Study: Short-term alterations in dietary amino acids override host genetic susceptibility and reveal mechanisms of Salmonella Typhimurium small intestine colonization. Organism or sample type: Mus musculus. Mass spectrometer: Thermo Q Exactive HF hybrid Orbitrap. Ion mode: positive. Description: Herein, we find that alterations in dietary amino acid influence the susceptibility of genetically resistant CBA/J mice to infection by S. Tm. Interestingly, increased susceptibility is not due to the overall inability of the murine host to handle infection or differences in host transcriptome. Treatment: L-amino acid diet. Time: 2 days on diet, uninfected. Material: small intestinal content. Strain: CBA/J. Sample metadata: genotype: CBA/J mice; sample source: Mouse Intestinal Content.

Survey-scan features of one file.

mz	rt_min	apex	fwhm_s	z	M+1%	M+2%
514.2833	2.43	4.8e6	14	-	-	-
464.2829	2.45	1.6e7	20	1	29	4
531.3097	2.49	3.5e7	32	1	29	4
500.2489	2.49	4.0e7	9	1	27	5
139.0502	2.50	8.6e6	3	-	-	-
486.2333	2.81	2.1e7	10	1	25	4
252.1091	2.81	8.7e6	3	-	-	-
74.0964	2.82	5.9e6	2	1	5	-
74.0964	2.83	5.4e6	1	-	-	-
74.0964	2.84	6.0e6	4	-	-	-
252.1090	2.85	1.0e7	6	1	11	1
493.2808	2.92	1.9e7	11	1	30	5
263.1026	2.97	6.9e6	6	1	13	1
480.2778	3.12	4.5e7	37	1	28	-
498.2884	3.12	3.2e7	19	-	-	-
533.3254	3.13	3.0e8	19	1	30	4
438.2387	3.13	4.3e6	20	-	-	-
1031.5902	3.14	2.6e7	16	-	-	-
535.3313	3.14	1.4e7	19	1	12	2
462.2671	3.14	4.8e6	18	-	-	-
499.2918	3.14	8.7e6	19	-	-	-
1032.5934	3.17	1.5e7	16	1	36	-
139.0503	3.24	6.7e6	1	-	-	-
184.0639	3.27	8.9e6	5	1	6	-
114.0661	3.27	1.4e7	1	1	6	-
139.0502	3.27	8.2e6	3	1	8	-
114.0661	3.29	4.7e7	1	-	-	-
114.0661	3.30	1.1e8	1	-	-	-
227.1250	3.32	9.0e6	1	-	-	-
114.0661	3.32	2.5e8	2	-	-	-
114.0661	3.34	4.2e8	2	1	5	-
227.1251	3.34	4.5e7	1	-	-	-
114.0660	3.38	6.0e8	1	1	5	-
629.3575	3.38	7.5e6	13	1	32	-
114.0660	3.39	6.2e8	1	1	5	-
227.1250	3.40	9.6e7	4	1	9	-
115.0631	3.40	7.2e6	10	-	-	-
114.0660	3.41	6.3e8	2	1	4	-
529.2941	3.41	4.4e6	14	-	-	-
227.1250	3.43	9.0e7	3	-	-	-
114.0660	3.44	5.7e8	2	-	-	-
114.0661	3.47	4.7e8	3	-	-	-
115.0694	3.49	1.9e7	2	-	-	-
166.0726	3.49	4.1e6	1	-	-	-
166.0724	3.50	4.9e6	2	1	9	-
114.0661	3.51	2.8e8	2	1	3	-
114.0662	3.53	1.3e8	1	1	6	-
166.0724	3.53	4.3e6	2	-	-	-
114.0661	3.63	4.2e6	3	-	-	-
533.3491	3.63	4.1e6	7	1	29	-
533.3492	3.67	4.2e6	3	-	-	-
498.2884	3.69	4.9e7	20	-	-	-
174.1238	3.69	8.4e6	6	1	8	-
536.3343	3.69	4.3e6	19	1	11	-
517.3025	3.71	2.7e7	24	-	-	-
536.3246	3.71	8.2e6	19	-	-	-
462.2672	3.74	1.6e7	20	1	30	5
1031.5902	3.74	4.9e7	17	-	-	-
1033.5953	3.74	1.1e7	16	-	-	-
533.3016	3.74	5.5e6	19	-	-	-
535.3214	3.76	2.8e7	20	-	-	-
518.3054	3.76	4.5e6	21	-	-	-
1032.5933	3.78	2.9e7	17	-	-	-
533.3254	3.78	7.5e8	19	1	30	5
516.2991	3.78	9.5e7	23	-	-	-
104.1070	3.78	1.5e7	1	-	-	-
499.2918	3.78	1.5e7	19	-	-	-
133.3291	3.78	4.9e6	19	-	-	-
104.1070	3.80	3.8e7	1	-	-	-
1048.6166	3.82	1.6e7	17	1	60	-
104.1070	3.84	1.4e8	2	1	5	-
533.3491	3.85	4.2e6	2	-	-	-
104.1070	3.86	3.0e8	3	1	6	-
104.1070	3.88	3.6e8	2	-	-	-
104.1070	3.89	5.1e8	2	-	-	-
104.1070	3.92	5.3e8	1	1	0	-
105.1104	3.92	2.9e7	6	1	4	-
104.1070	3.93	5.1e8	2	1	0	-
104.1070	3.95	5.1e8	3	-	-	-
148.1332	3.96	7.4e6	3	-	-	-
104.1070	3.98	3.4e8	2	-	-	-
148.1332	3.98	6.4e6	2	-	-	-
104.1070	4.01	1.4e8	2	1	7	-
76.0758	4.01	1.0e7	1	-	-	-
632.4049	4.01	6.0e6	6	1	34	5
76.0758	4.02	1.7e7	1	-	-	-
148.1332	4.02	9.5e6	2	-	-	-
76.0758	4.03	3.5e7	2	-	-	-
104.1070	4.04	6.8e7	2	-	-	-
76.0758	4.05	4.7e7	1	1	0	-
76.0758	4.06	6.2e7	1	-	-	-
76.0758	4.07	6.8e7	2	-	-	-
151.1442	4.07	1.7e7	2	-	-	-
134.1288	4.07	4.3e6	6	-	-	-
76.0758	4.08	7.5e7	1	1	0	-
104.1071	4.09	2.2e7	1	-	-	-
76.0758	4.09	7.4e7	1	1	0	-
76.0758	4.10	7.5e7	2	-	-	-
151.1442	4.10	1.9e7	1	1	7	-
76.0758	4.14	4.9e7	2	-	-	-
104.1070	4.14	1.2e7	3	-	-	-
76.0758	4.17	2.6e7	1	-	-	-
76.0758	4.17	2.8e7	3	-	-	-
104.1071	4.18	7.4e6	2	-	-	-
140.0707	4.20	6.7e6	2	-	-	-
104.1070	4.22	5.1e6	1	-	-	-
140.0706	4.23	1.2e7	2	1	8	-
112.0504	4.24	1.3e7	3	1	5	-
140.0707	4.24	1.2e7	4	1	8	-
231.1704	4.24	4.3e6	6	1	12	1
304.1754	4.26	7.0e6	6	1	15	1
112.0505	4.27	1.4e7	1	-	-	-
455.1884	4.27	7.6e6	7	1	18	3
112.0504	4.28	1.4e7	4	-	-	-
137.0459	4.33	5.1e6	2	-	-	-
112.0504	4.34	9.4e6	1	-	-	-
141.0340	4.34	4.5e6	1	-	-	-
112.0504	4.35	8.4e6	2	-	-	-
160.1333	4.36	1.3e7	2	-	-	-
137.0459	4.37	7.7e6	2	-	-	-
137.0459	4.38	8.0e6	5	1	6	1
528.3168	4.38	7.3e6	13	1	28	5
141.0340	4.38	5.8e6	5	-	-	-
160.1332	4.42	3.1e7	7	1	9	-
138.0550	4.49	5.0e6	2	-	-	-
152.0567	4.52	6.6e6	2	-	-	-
138.0550	4.52	1.3e7	1	-	-	-
138.0550	4.53	1.7e7	1	-	-	-
152.0567	4.53	1.4e7	1	-	-	-
229.1547	4.54	1.0e7	4	1	12	-
138.0550	4.55	1.9e7	2	1	7	-
461.1077	4.55	1.9e7	6	1	24	-
268.1040	4.56	5.5e6	7	1	11	-
138.0550	4.57	1.9e7	3	1	8	-
431.0972	4.61	3.7e7	7	1	23	4
138.0551	4.62	8.8e6	2	-	-	-
137.0710	4.65	1.1e7	1	-	-	-
182.0813	4.70	2.0e7	3	-	-	-
182.0813	4.71	2.0e7	3	1	11	1
137.0709	4.73	2.0e8	2	1	8	-
137.0709	4.73	2.1e8	2	1	7	-
74.0964	4.74	4.1e6	3	-	-	-
137.0709	4.75	2.3e8	2	1	0	-
138.0743	4.75	1.8e7	4	1	3	-
137.0709	4.77	2.2e8	2	1	0	-
204.1231	4.79	1.5e7	5	-	-	-
146.0924	4.79	1.4e7	2	-	-	-
138.0744	4.82	6.1e6	1	-	-	-
146.0924	4.83	2.5e7	3	1	5	1
120.0808	4.84	1.3e7	1	-	-	-
166.0863	4.84	3.7e7	1	-	-	-
120.0808	4.85	1.7e7	1	-	-	-
120.0808	4.86	2.7e7	1	-	-	-
103.0543	4.88	4.6e6	1	-	-	-
120.0807	4.89	6.0e7	1	1	0	-
205.0972	4.89	4.7e7	7	1	12	-
188.0707	4.89	3.4e7	7	1	13	-
208.1160	4.89	7.6e6	6	1	5	1
191.0895	4.89	4.9e6	4	1	4	-
409.1869	4.89	4.2e6	4	1	25	3
206.1007	4.91	4.7e6	3	1	8	-
128.1310	4.91	6.6e6	2	-	-	-
166.0863	4.92	1.6e8	5	1	10	-
120.0807	4.92	7.7e7	2	1	8	-
103.0543	4.92	7.0e6	4	1	8	-
235.1190	4.92	4.2e6	8	-	-	-
128.1309	4.93	7.0e6	1	1	9	-
174.1366	4.94	2.2e7	4	1	10	1
217.1547	4.94	4.7e6	5	1	11	-
120.0807	4.94	6.0e7	1	-	-	-
132.1019	4.97	1.2e7	1	1	11	-
86.0969	4.97	4.1e6	1	-	-	-
132.1019	4.99	3.5e7	1	-	-	-
86.0968	4.99	1.1e7	1	-	-	-
86.0968	5.01	2.6e7	1	-	-	-
133.1052	5.01	6.9e6	2	-	-	-
232.1292	5.02	8.5e6	6	1	10	-
132.1019	5.03	1.5e8	1	-	-	-
86.0969	5.03	3.5e7	2	-	-	-
146.1176	5.03	4.9e6	6	-	-	-
86.0968	5.04	4.1e7	1	-	-	-
86.0969	5.04	4.2e7	1	-	-	-
120.0808	5.04	6.5e6	2	-	-	-
132.1019	5.05	1.8e8	1	1	0	-
132.1019	5.06	1.8e8	4	1	0	-
86.0969	5.06	4.6e7	4	1	0	-
133.1052	5.06	1.2e7	4	1	3	-
263.1390	5.06	4.6e6	7	1	16	-
141.0659	5.07	6.6e6	6	1	8	-
254.1611	5.16	9.8e6	3	-	-	-
132.1019	5.17	2.6e7	5	-	-	-
254.1611	5.17	1.0e7	4	1	12	-
229.1548	5.18	4.8e6	1	-	-	-
229.1548	5.21	6.2e6	2	-	-	-
611.2667	5.21	1.1e7	6	1	28	7
229.1548	5.24	7.6e6	3	1	13	-
943.5258	5.24	5.6e6	5	1	55	17
132.1019	5.26	6.6e6	2	-	-	-
118.0862	5.26	1.0e7	3	1	6	-
118.0862	5.27	1.1e7	2	1	6	-
118.0862	5.29	9.4e6	2	-	-	-
86.0968	5.30	1.2e7	2	-	-	-
215.1391	5.30	4.0e6	1	-	-	-
132.1019	5.30	3.7e7	2	-	-	-
132.1020	5.31	4.3e7	1	-	-	-
86.0968	5.32	2.3e7	1	-	-	-
132.1019	5.33	6.8e7	1	1	0	-
86.0968	5.33	3.1e7	1	-	-	-
229.1547	5.33	7.6e6	4	-	-	-
133.1052	5.33	5.5e6	3	-	-	-
132.1019	5.34	9.2e7	1	1	0	-
86.0968	5.34	3.5e7	1	-	-	-
86.0968	5.34	3.8e7	2	1	6	-
215.1391	5.34	1.5e7	2	-	-	-
86.0968	5.35	3.8e7	3	1	0	-
215.1390	5.36	1.7e7	1	1	11	1
133.1052	5.36	6.4e6	5	1	3	-
203.1391	5.37	5.1e6	1	-	-	-
202.1186	5.37	5.0e6	1	-	-	-
513.2993	5.37	1.1e7	5	1	28	-
132.1019	5.37	9.1e7	4	1	0	-
203.1391	5.39	7.2e6	1	1	11	1
229.1548	5.40	5.3e6	3	-	-	-
158.1176	5.40	4.8e6	3	1	8	-
202.1187	5.42	7.1e6	6	1	9	-
86.0969	5.43	9.6e6	2	-	-	-
132.1020	5.44	1.1e7	3	-	-	-
122.9244	5.51	3.9e6	2	-	-	-
122.9245	5.52	5.5e6	2	-	-	-
122.9245	5.54	6.3e6	3	1	1	15
144.1020	5.54	4.1e6	1	-	-	-
156.0422	5.55	4.9e6	1	-	-	-
144.1020	5.55	9.2e6	1	-	-	-
118.0861	5.56	1.8e7	2	-	-	-
150.0584	5.57	6.1e6	1	-	-	-
118.0861	5.58	5.9e7	1	1	8	-
156.0421	5.59	1.7e7	3	1	0	8
132.1019	5.59	4.4e6	3	-	-	-
133.0317	5.59	3.9e6	1	-	-	-
144.1019	5.59	1.9e7	2	1	0	1
133.0318	5.61	6.2e6	1	1	5	5
150.0584	5.62	2.3e7	3	1	0	5
118.0861	5.63	1.2e8	4	1	5	-
118.0861	5.66	8.2e7	2	-	-	-
285.1556	5.67	4.5e6	5	1	13	-
203.1391	5.67	3.9e6	4	1	11	-
118.0862	5.70	1.9e7	2	-	-	-
229.1547	5.74	1.2e7	1	-	-	-
297.1444	5.74	5.4e6	4	1	19	-
189.1234	5.74	5.4e6	2	-	-	-
613.2821	5.75	3.0e7	6	1	29	-
497.1335	5.75	6.2e6	4	-	-	-
171.1688	5.75	3.3e8	1	1	7	-
271.1399	5.77	2.9e7	5	-	-	-
229.1547	5.77	2.6e7	2	1	11	1
189.1234	5.77	6.1e6	3	1	9	-
172.1722	5.77	2.9e7	1	1	10	1
215.1391	5.77	4.5e6	5	1	10	-
186.0874	5.77	4.3e6	4	1	9	-
171.1689	5.78	4.3e8	3	1	7	1
162.1125	5.78	1.8e7	4	1	7	1
165.1314	5.78	8.8e6	4	1	7	-
170.1628	5.78	4.4e6	3	-	-	-
172.1727	5.79	2.4e7	1	1	3	-
303.0710	5.82	5.9e6	4	1	14	2
138.0550	5.82	5.6e6	5	1	8	-
74.0964	5.84	3.9e6	16	-	-	-
265.1117	5.86	7.8e6	5	1	12	4
138.0550	5.88	5.4e6	1	-	-	-
138.0550	5.91	5.5e6	3	-	-	-
153.1584	5.93	3.9e6	2	-	-	-
695.3782	5.93	4.8e6	5	1	36	6
153.1585	5.95	4.4e6	1	-	-	-
153.1585	5.96	4.3e6	3	1	7	-
118.0862	5.97	7.2e6	1	-	-	-
118.0862	5.98	1.0e7	2	-	-	-
72.0808	5.99	4.8e6	2	-	-	-
118.0861	6.00	2.3e7	1	-	-	-
72.0807	6.01	8.2e6	1	-	-	-
182.0812	6.01	3.4e7	2	-	-	-
118.0862	6.01	2.9e7	1	-	-	-
171.1690	6.01	1.0e7	5	-	-	-
165.0547	6.01	6.3e6	2	-	-	-
136.0758	6.01	5.8e6	1	-	-	-
323.1825	6.02	6.0e6	5	1	14	-
118.0861	6.03	4.0e7	1	1	7	-
183.0846	6.03	6.0e6	3	-	-	-
72.0808	6.04	1.7e7	2	-	-	-
171.1690	6.04	1.2e7	2	-	-	-
165.0547	6.04	1.1e7	2	-	-	-
136.0758	6.04	9.9e6	2	1	10	-
126.1365	6.04	7.0e6	2	-	-	-
229.1547	6.04	6.4e6	2	-	-	-
282.1196	6.05	2.4e7	5	-	-	-
182.0813	6.05	6.4e7	5	1	10	1
72.0808	6.05	1.8e7	2	1	4	-
230.1248	6.05	5.0e6	2	1	10	2
118.0861	6.07	6.0e7	3	1	0	-
230.1248	6.07	5.0e6	3	-	-	-
123.0440	6.07	4.0e6	4	1	7	-
165.0547	6.07	1.2e7	2	1	9	1
229.1547	6.08	1.7e7	2	-	-	-
72.0808	6.08	2.0e7	3	1	5	-
126.1365	6.09	1.0e7	3	1	5	1
118.0861	6.10	5.7e7	4	-	-	-
695.3781	6.10	6.9e6	5	1	36	7
271.1400	6.11	6.3e6	6	-	-	-
367.1499	6.11	1.4e7	7	-	-	-
328.1389	6.12	2.0e7	6	1	16	1
297.1445	6.12	4.0e6	11	-	-	-
116.0706	6.13	5.0e6	1	-	-	-
229.1547	6.13	3.5e7	3	1	11	1
187.1078	6.13	9.2e6	1	-	-	-
72.0808	6.14	8.1e6	2	-	-	-
116.0705	6.15	1.4e7	1	-	-	-
171.1690	6.17	8.0e7	2	-	-	-
116.0705	6.17	2.4e7	2	-	-	-
118.0861	6.18	4.2e6	2	-	-	-
226.9515	6.18	5.2e6	1	-	-	-
187.1078	6.19	3.4e7	5	1	0	1
116.0705	6.19	3.2e7	2	1	6	-
171.1689	6.19	9.7e7	4	1	7	-
90.9770	6.21	1.1e7	2	-	-	-
193.1510	6.21	4.2e6	2	1	7	-
116.0705	6.22	3.7e7	2	1	6	1
90.9770	6.22	2.0e7	2	-	-	-
241.1546	6.23	4.7e6	11	1	12	1
226.9515	6.24	4.0e7	2	-	-	-
158.9641	6.24	9.3e6	2	-	-	-
160.0345	6.24	7.6e6	4	1	6	-
226.9514	6.25	4.3e7	2	1	3	1
90.9769	6.25	2.2e7	1	-	-	-
158.9641	6.25	1.0e7	2	1	2	1
362.9261	6.25	9.8e6	5	1	6	2
430.9137	6.25	8.7e6	4	1	7	2
498.9011	6.25	5.5e6	5	1	8	3
294.9389	6.25	5.3e6	5	1	5	2
90.9770	6.26	2.1e7	2	-	-	-
116.0705	6.27	2.9e7	3	-	-	-
169.9859	6.28	4.1e6	1	-	-	-
126.0219	6.28	5.8e6	2	-	-	-
90.9770	6.29	1.5e7	2	-	-	-
116.0706	6.29	1.0e7	1	-	-	-
116.0705	6.30	1.2e7	3	-	-	-
126.0219	6.31	7.9e6	4	1	3	5
141.0659	6.39	4.2e6	3	-	-	-
205.0684	6.41	9.8e6	1	-	-	-
141.0659	6.43	4.7e6	8	-	-	-
241.1546	6.46	4.0e6	6	-	-	-
205.0683	6.47	4.5e7	5	1	7	1
350.1208	6.48	1.4e7	7	1	16	1
367.1497	6.49	1.1e7	7	1	20	-
310.1284	6.49	8.3e6	7	-	-	-
203.0526	6.50	2.2e7	6	1	6	1
329.1422	6.50	8.1e6	8	1	7	1
325.0528	6.50	4.0e6	4	1	13	2
328.1389	6.52	4.8e7	8	-	-	-
153.1584	6.54	7.0e6	3	1	1	-
268.1267	6.54	5.5e6	7	1	12	-
124.0869	6.56	6.9e6	3	1	7	-
267.1338	6.62	5.4e7	6	1	14	1
219.1340	6.64	5.1e6	4	1	10	-
190.1074	6.66	4.0e6	6	1	10	-
294.1545	6.67	9.8e7	9	-	-	-
276.1442	6.67	2.2e7	8	1	13	1
203.0526	6.68	2.7e7	5	1	7	1
187.1078	6.68	4.0e6	2	-	-	-
173.0922	6.69	1.0e7	5	1	8	-
295.1580	6.70	1.3e7	9	-	-	-
310.1760	6.70	4.2e6	9	1	18	-
316.1366	6.71	7.4e6	19	1	14	-
616.3663	6.72	5.2e6	5	1	29	7
187.1078	6.74	1.6e7	3	-	-	-
189.1234	6.74	1.6e7	4	1	9	-
141.0659	6.75	4.9e6	6	-	-	-
187.1078	6.75	2.0e7	1	1	10	1
187.1078	6.77	2.2e7	2	-	-	-
143.0816	6.78	5.0e6	3	1	6	-
261.1445	6.81	6.4e6	6	1	12	1
201.9839	6.81	5.8e6	1	-	-	-
338.0869	6.83	4.9e6	6	1	17	2
213.1234	6.83	8.7e6	20	1	11	1
236.1493	6.83	4.6e6	6	1	10	-
201.9839	6.86	2.1e7	2	-	-	-
201.9839	6.88	2.3e7	3	1	4	9
212.1030	6.91	2.3e7	4	-	-	-
176.0918	6.91	6.6e6	4	1	8	-
74.0964	6.91	4.1e6	7	-	-	-
312.1110	6.92	1.0e7	11	-	-	-
74.0964	6.94	4.0e6	3	-	-	-
295.1288	6.96	8.1e6	5	1	15	-
247.1289	6.97	4.2e6	4	1	12	-
126.1026	6.97	1.6e7	1	-	-	-
132.0768	6.97	4.1e6	1	-	-	-
126.1025	6.99	3.8e7	1	1	8	-
109.0760	7.00	9.2e6	2	-	-	-
902.7329	7.00	4.0e6	5	-	-	-
127.1059	7.02	4.6e6	1	1	4	-
217.1296	7.03	5.2e6	4	-	-	-
126.1025	7.04	1.1e8	3	1	7	-
